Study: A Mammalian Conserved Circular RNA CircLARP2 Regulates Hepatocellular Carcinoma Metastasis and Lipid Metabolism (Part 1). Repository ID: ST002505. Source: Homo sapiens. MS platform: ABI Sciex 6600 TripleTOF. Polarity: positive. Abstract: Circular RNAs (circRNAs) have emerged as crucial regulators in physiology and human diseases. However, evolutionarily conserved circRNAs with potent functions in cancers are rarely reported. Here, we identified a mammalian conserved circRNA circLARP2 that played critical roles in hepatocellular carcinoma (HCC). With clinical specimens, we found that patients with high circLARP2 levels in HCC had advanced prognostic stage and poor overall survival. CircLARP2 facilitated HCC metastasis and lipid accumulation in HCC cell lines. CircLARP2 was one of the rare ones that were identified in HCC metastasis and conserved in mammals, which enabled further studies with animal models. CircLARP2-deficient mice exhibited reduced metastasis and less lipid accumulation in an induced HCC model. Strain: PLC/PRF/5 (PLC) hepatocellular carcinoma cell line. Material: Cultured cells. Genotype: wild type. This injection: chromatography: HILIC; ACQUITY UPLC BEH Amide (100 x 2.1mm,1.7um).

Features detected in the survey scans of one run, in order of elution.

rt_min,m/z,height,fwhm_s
0.81,298.0960,1.3e7,3
0.81,210.1331,1.2e7,3
0.81,256.8201,2.3e6,4
0.81,269.1001,2.1e6,4
0.81,485.3574,2.0e6,5
0.81,399.0262,1.9e6,4
0.81,210.0790,1.6e6,4
0.82,265.1111,1.8e7,8
0.82,244.0786,1.7e7,3
0.82,258.1095,1.2e7,7
0.82,205.0967,1.0e7,8
0.82,232.1538,9.7e6,6
0.82,218.1381,7.2e6,3
0.82,230.1242,6.5e6,3
0.82,242.0992,3.5e6,3
0.82,246.1695,2.8e6,7
0.82,305.1561,2.5e6,5
0.82,243.1823,2.4e6,3
0.82,285.1046,2.3e6,3
0.82,257.0989,2.2e6,2
0.82,296.1686,2.1e6,4
0.82,291.0696,2.0e6,4
0.82,261.1303,1.9e6,5
0.82,206.8934,1.8e6,2
0.82,267.1445,1.7e6,3
0.82,201.1592,1.7e6,5
0.82,679.5097,1.7e6,5
0.82,349.1825,1.4e6,3
0.82,344.2272,1.4e6,4
0.84,226.0445,1.3e7,5
0.84,216.9222,1.0e7,3
0.84,232.1150,8.2e6,3
0.84,223.1411,6.1e6,5
0.84,206.0395,4.7e6,5
0.84,379.0688,4.5e6,5
0.84,357.0870,4.2e6,7
0.84,218.9193,3.4e6,3
0.84,284.9096,2.1e6,3
0.84,262.0904,2.0e6,4
0.84,352.2313,1.8e6,5
